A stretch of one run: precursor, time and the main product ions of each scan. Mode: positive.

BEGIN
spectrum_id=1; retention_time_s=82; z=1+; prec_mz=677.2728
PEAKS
80.0231 38
109.0591 25
119.0396 9
137.0575 7
151.0717 9
166.0959 15
193.1207 29
208.0990 8
209.1084 7
210.1229 8
221.1120 15
222.1171 8
263.1637 13
277.1717 9
279.1581 9
293.1779 9
321.1772 7
339.1768 22
349.1938 8
366.1963 38
367.2056 100
368.2185 12
END

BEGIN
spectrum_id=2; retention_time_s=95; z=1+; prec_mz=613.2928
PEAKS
80.0278 24
93.0324 23
96.0751 26
122.0953 21
143.0031 20
143.0797 35
148.0411 29
162.0563 17
173.1288 34
192.9517 12
193.1117 45
195.0901 12
197.0807 15
210.1260 25
212.1430 7
224.1173 12
256.8276 10
265.1736 100
266.1748 22
309.1325 8
449.2186 12
456.4736 11
END

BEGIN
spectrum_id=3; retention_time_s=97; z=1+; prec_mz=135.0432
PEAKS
50.0157 11
51.0200 18
51.9378 10
53.9383 14
55.9332 100
64.0261 5
74.9219 7
75.0161 9
81.9382 8
END

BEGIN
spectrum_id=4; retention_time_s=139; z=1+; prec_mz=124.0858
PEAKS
57.9352 100
END

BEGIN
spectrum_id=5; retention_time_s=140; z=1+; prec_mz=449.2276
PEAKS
55.0521 34
59.9872 13
84.0791 17
91.0486 6
117.0592 13
167.0671 14
269.0822 9
297.1891 14
310.1481 36
317.0172 100
317.0851 5
END

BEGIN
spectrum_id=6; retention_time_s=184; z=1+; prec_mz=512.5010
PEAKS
55.0644 12
57.0411 5
57.0801 100
58.0766 12
70.0767 37
71.0820 6
71.0982 16
73.0411 8
81.0834 4
88.0942 8
102.1104 6
END

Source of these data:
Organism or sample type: Antarctic bacteria
Acquired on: Agilent QTOF
Dataset: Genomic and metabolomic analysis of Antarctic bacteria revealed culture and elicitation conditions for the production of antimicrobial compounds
